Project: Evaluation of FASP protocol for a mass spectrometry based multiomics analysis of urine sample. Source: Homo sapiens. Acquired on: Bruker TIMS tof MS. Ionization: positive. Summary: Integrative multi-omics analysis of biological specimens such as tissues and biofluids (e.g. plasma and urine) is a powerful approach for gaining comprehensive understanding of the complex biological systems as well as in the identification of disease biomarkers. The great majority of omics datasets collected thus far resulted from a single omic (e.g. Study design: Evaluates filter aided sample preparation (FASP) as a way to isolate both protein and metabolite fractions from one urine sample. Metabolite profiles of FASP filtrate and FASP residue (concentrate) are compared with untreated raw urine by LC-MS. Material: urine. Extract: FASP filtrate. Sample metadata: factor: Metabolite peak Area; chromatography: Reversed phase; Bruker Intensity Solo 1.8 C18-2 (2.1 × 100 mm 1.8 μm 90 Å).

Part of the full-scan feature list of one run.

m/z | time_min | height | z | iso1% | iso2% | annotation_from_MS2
432.240 | 10.84 | 2.0e4 | - | - | - |
449.247 | 10.86 | 1.1e4 | 1 | 35 | 10 |
431.236 | 10.87 | 7.3e4 | - | - | - | C25H35O6+
955.488 | 10.97 | 1.1e4 | 1 | 65 | 19 |
739.467 | 10.97 | 9.9e3 | 1 | 45 | - |
448.299 | 11.44 | 6.3e4 | 1 | 28 | 6 | C26H42NO5+
288.249 | 11.44 | 3.0e4 | 1 | 18 | 3 | C16H34NO3+
470.281 | 11.44 | 1.0e4 | 1 | 34 | 6 |
250.174 | 11.51 | 1.2e4 | 1 | 19 | - |
422.249 | 11.98 | 1.4e4 | 1 | 30 | 12 |
409.156 | 12.27 | 3.6e4 | 1 | 26 | - | C22H26NaO6+
425.130 | 12.27 | 1.9e4 | 1 | 23 | 10 |
387.175 | 12.27 | 1.0e4 | 1 | 29 | - |
209.114 | 12.59 | 1.5e4 | 1 | 18 | 2 |
354.095 | 13.11 | 1.7e4 | - | - | - | C16H20NO6S+
502.285 | 13.67 | 1.4e4 | 1 | 23 | 7 |
354.095 | 14.44 | 1.3e4 | - | - | - | C16H20NO6S+
299.158 | 15.31 | 2.7e4 | - | - | - |
301.137 | 15.98 | 2.0e4 | 1 | 16 | 5 |
813.673 | 16.27 | 1.6e4 | - | - | - | C47H94N2O6P+
758.559 | 16.49 | 1.3e5 | - | - | - | PC 34:2, C42H80NO8P [M+H]+
759.562 | 16.70 | 6.2e4 | - | - | - |
760.571 | 16.77 | 3.6e4 | - | - | - |
784.574 | 16.97 | 4.3e4 | - | - | - |
786.589 | 17.00 | 3.4e4 | - | - | - | C44H85NO8P+
785.577 | 17.02 | 2.2e4 | - | - | - |
787.593 | 17.07 | 1.6e4 | - | - | - |
761.576 | 17.07 | 1.5e4 | - | - | - |
807.560 | 17.44 | 1.9e4 | - | - | - |
780.540 | 17.47 | 7.6e4 | 1 | 50 | - | C42H80NNaO8P+
808.570 | 17.50 | 2.9e4 | 1 | 47 | - |
782.554 | 17.51 | 2.9e4 | - | - | - |
806.556 | 17.59 | 3.6e4 | - | - | - |
487.354 | 17.59 | 1.3e4 | 1 | 30 | 5 |
783.559 | 17.60 | 1.3e4 | - | - | - |
443.328 | 17.65 | 1.6e4 | 1 | 27 | 6 |
399.303 | 17.67 | 1.6e4 | - | - | - |
355.277 | 17.72 | 1.5e4 | 1 | 22 | 6 |
559.124 | 18.20 | 1.3e4 | 1 | 48 | 40 |
501.369 | 18.31 | 1.0e4 | - | - | - |
457.344 | 18.37 | 1.3e4 | 1 | 32 | - |
413.318 | 18.37 | 1.2e4 | - | - | - |
442.401 | 18.50 | 2.9e4 | - | - | - | C30H52NO+
443.404 | 18.54 | 1.0e4 | - | - | - |
523.317 | 18.76 | 1.5e4 | 1 | 30 | 9 |
415.183 | 18.79 | 1.0e4 | 1 | 27 | - |
406.324 | 18.82 | 3.9e4 | 1 | 25 | - |
338.337 | 18.82 | 1.1e4 | 1 | 26 | - | C22H44NO+
633.141 | 19.04 | 1.4e4 | 1 | 55 | 39 |
471.099 | 19.17 | 1.4e4 | 1 | 22 | 66 |
413.261 | 19.95 | 4.8e4 | 1 | 27 | 5 |
707.159 | 20.03 | 2.0e4 | 1 | 61 | 50 |
393.292 | 20.06 | 1.0e4 | 1 | 25 | - |
703.554 | 20.22 | 3.1e4 | - | - | - |
704.557 | 20.40 | 1.6e4 | - | - | - |
375.245 | 20.57 | 2.4e4 | - | - | - |
465.386 | 20.57 | 2.0e4 | - | - | - |
464.383 | 20.67 | 6.2e4 | - | - | - |
338.337 | 20.82 | 3.8e4 | 1 | 23 | 3 | C22H44NO+
360.319 | 20.82 | 1.2e4 | 1 | 25 | 5 |
687.556 | 20.89 | 1.1e4 | 1 | 44 | 15 |
419.271 | 20.92 | 1.7e4 | - | - | - |
685.544 | 21.00 | 3.7e4 | - | - | - |
686.547 | 21.07 | 1.8e4 | - | - | - |
701.538 | 21.07 | 1.1e4 | 1 | 54 | - |
226.948 | 21.09 | 1.2e5 | - | - | - |
430.908 | 21.09 | 5.7e4 | - | - | - |
362.921 | 21.09 | 5.6e4 | - | - | - |
702.854 | 21.09 | 3.7e4 | - | - | - |
566.881 | 21.09 | 3.1e4 | - | - | - |
634.867 | 21.09 | 2.8e4 | - | - | - |
498.894 | 21.09 | 2.7e4 | - | - | - |
242.922 | 21.09 | 2.6e4 | - | - | - |
158.962 | 21.09 | 1.9e4 | - | - | - |
780.540 | 21.10 | 3.0e4 | 1 | 46 | - |
90.975 | 21.10 | 1.9e4 | - | - | - |
806.556 | 21.10 | 1.7e4 | 1 | 57 | - |
808.571 | 21.10 | 1.5e4 | 1 | 43 | 29 |
782.555 | 21.10 | 1.3e4 | 1 | 46 | - |
288.918 | 21.10 | 1.2e4 | - | - | - |
758.559 | 21.12 | 3.4e4 | 1 | 45 | - |
784.574 | 21.12 | 2.0e4 | 1 | 51 | - |
786.589 | 21.12 | 1.5e4 | 1 | 48 | 14 | PC 36:2, C44H84NO8P [M+H]+
760.573 | 21.12 | 1.4e4 | 1 | 44 | 11 |
